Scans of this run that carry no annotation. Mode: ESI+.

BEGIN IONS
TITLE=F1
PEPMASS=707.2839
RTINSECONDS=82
365.136 100
337.106 21
366.139 17
439.114 9
700.751 9
249.144 9
398.808 9
338.110 8
594.840 8
602.842 7
379.791 7
411.037 7
105.035 7
567.851 6
END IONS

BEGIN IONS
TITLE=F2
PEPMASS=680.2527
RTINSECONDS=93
365.134 100
337.105 45
366.140 21
338.105 9
367.145 5
163.040 2
426.101 1
END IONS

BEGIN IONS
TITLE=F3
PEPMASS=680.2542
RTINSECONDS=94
365.134 100
337.104 40
366.138 19
338.108 11
367.154 2
368.143 1
366.181 1
365.316 1
234.992 1
563.981 1
580.032 1
200.765 1
END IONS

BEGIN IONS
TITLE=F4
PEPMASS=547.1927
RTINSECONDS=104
337.104 100
338.105 28
233.078 15
339.119 4
371.081 4
234.088 4
162.068 3
485.077 3
367.949 3
390.093 3
360.057 3
441.338 3
391.086 3
183.169 2
END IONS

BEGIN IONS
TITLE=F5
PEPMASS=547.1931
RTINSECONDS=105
337.103 100
338.105 17
233.077 12
234.083 4
224.940 3
156.905 2
309.929 2
352.841 2
372.903 2
407.057 2
337.047 2
471.121 2
397.027 2
182.082 2
END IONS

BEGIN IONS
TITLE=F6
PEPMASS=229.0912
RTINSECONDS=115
105.033 100
149.057 56
215.022 13
160.993 10
123.079 7
124.087 7
189.040 7
123.042 7
196.083 7
79.056 6
119.104 6
96.036 6
157.100 6
197.073 6
END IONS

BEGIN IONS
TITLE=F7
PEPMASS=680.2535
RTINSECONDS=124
365.135 100
337.104 37
366.139 18
338.109 8
337.066 3
367.138 2
365.955 1
519.273 1
532.819 1
489.082 1
340.108 1
333.120 1
365.275 1
412.010 1
END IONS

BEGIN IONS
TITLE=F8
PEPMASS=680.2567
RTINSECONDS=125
365.135 100
337.103 58
366.138 18
338.108 16
367.137 5
339.109 2
617.833 1
339.186 1
296.111 1
END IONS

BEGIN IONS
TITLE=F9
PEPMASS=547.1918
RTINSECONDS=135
337.103 100
338.109 21
233.079 11
215.020 5
339.112 5
145.009 3
340.995 3
427.926 3
235.046 3
287.109 3
267.156 2
388.750 2
234.081 2
435.067 2
END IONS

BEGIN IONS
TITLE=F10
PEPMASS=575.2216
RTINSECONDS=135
365.133 100
337.103 88
366.143 23
261.106 18
233.075 13
338.104 12
259.090 9
195.046 8
301.004 7
215.023 6
261.237 6
414.909 6
241.096 6
347.006 5
END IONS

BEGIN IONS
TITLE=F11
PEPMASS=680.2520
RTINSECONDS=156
365.134 100
337.103 56
366.137 26
338.105 12
367.140 5
365.201 1
260.079 1
END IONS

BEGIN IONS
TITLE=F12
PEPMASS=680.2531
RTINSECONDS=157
365.135 100
337.104 48
366.137 25
338.107 8
339.110 2
367.146 2
END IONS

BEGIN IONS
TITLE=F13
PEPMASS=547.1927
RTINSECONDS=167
337.104 100
233.078 18
338.107 17
163.063 3
330.048 3
545.360 2
302.128 2
261.063 2
284.148 2
328.335 2
339.103 2
151.989 2
438.503 2
277.065 2
END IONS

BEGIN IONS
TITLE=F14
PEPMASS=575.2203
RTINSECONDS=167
365.135 100
337.103 78
261.106 29
366.140 16
338.105 13
233.079 10
262.125 10
367.141 8
392.992 6
243.097 5
502.064 5
417.106 4
190.094 4
275.049 4
END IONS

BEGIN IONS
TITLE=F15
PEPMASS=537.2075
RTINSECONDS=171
337.103 100
338.106 26
225.113 16
185.082 10
365.132 9
337.059 8
140.041 8
404.149 7
178.088 7
223.014 7
400.947 6
183.028 6
317.078 6
338.254 6
END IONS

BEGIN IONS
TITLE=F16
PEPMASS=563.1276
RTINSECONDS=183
251.124 100
337.105 33
365.135 17
252.126 14
517.119 13
249.117 8
385.092 7
158.997 6
193.046 6
200.067 6
403.078 5
407.063 5
338.103 5
146.059 5
END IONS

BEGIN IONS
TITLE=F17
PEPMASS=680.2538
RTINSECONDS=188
365.134 100
337.103 46
366.138 22
338.106 11
367.137 2
243.101 1
337.243 1
233.081 1
339.117 1
END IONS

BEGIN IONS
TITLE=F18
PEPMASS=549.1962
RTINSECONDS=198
337.103 100
338.109 15
233.079 14
365.133 7
339.111 6
234.081 4
267.154 3
387.138 3
167.034 2
161.029 2
175.097 2
234.110 2
417.014 2
549.190 2
END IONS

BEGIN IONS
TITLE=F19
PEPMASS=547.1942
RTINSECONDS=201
337.104 100
233.078 15
338.109 11
545.214 3
149.058 3
365.133 3
277.079 3
339.101 3
241.073 3
344.068 2
481.259 2
386.173 2
421.209 2
414.944 2
END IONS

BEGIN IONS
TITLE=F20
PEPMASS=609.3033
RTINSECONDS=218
267.156 100
365.136 17
268.161 14
337.104 4
366.141 3
407.066 2
367.170 2
160.042 2
338.105 1
265.144 1
178.998 1
296.095 1
359.140 1
365.186 1
END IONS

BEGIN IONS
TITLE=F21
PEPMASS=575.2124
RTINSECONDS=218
365.136 100
337.102 58
261.104 39
575.218 34
209.153 23
366.142 20
149.061 19
267.153 19
227.165 19
265.143 18
329.130 18
301.129 16
283.116 16
287.058 12
END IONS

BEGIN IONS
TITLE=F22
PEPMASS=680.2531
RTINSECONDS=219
365.134 100
337.103 48
366.139 24
338.109 8
367.137 4
339.115 2
365.200 2
335.148 2
360.087 1
501.117 1
END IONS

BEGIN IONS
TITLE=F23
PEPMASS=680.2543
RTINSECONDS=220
365.135 100
337.104 51
366.138 23
338.107 10
181.047 3
367.140 3
243.096 2
339.111 1
365.232 1
END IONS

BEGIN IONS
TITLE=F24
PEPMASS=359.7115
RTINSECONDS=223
105.033 100
163.075 17
215.024 11
163.031 7
179.003 7
106.038 6
189.045 5
121.027 4
93.071 4
120.063 4
170.076 4
181.066 4
164.083 4
181.043 4
END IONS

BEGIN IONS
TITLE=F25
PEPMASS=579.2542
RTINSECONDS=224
337.104 100
265.141 53
267.156 47
577.222 21
266.150 17
338.107 14
365.136 9
366.140 8
268.158 5
261.112 4
263.123 4
267.121 4
457.079 4
323.043 4
END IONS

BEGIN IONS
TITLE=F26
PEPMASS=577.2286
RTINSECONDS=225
337.104 100
365.135 66
265.139 54
577.225 35
366.139 17
338.105 13
267.154 12
263.120 11
262.112 9
261.105 8
339.105 5
266.150 5
575.215 4
261.071 4
END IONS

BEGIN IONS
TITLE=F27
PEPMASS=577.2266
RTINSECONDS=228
265.139 100
337.103 81
365.136 33
261.111 25
338.104 19
366.138 19
577.228 15
267.156 9
247.103 7
233.073 5
266.141 5
262.112 5
367.138 5
147.083 4
END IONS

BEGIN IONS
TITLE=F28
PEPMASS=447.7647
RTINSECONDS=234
133.086 100
177.112 71
267.161 35
89.060 28
268.089 20
263.120 19
166.088 17
142.939 16
245.065 13
195.120 13
239.154 13
266.063 13
284.175 13
233.078 12
END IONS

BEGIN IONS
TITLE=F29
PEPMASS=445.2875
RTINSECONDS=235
133.086 100
261.112 39
177.112 38
134.089 24
89.062 23
268.095 22
263.076 21
221.137 17
262.110 15
87.045 14
144.070 13
283.176 13
245.067 13
175.074 11
END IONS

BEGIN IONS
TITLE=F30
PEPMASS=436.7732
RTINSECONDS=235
133.087 100
267.053 30
281.087 27
89.063 20
263.080 19
435.227 19
105.037 17
400.186 17
251.130 16
107.050 16
229.091 16
177.115 15
399.172 14
401.185 13
END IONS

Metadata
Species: Homo sapiens
Acquired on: maXis
Study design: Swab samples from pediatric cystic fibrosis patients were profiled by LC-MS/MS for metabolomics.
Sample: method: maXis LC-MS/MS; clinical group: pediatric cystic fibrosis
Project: Pediatric CF samples
Tags: Cystic fibrosis, pediatric
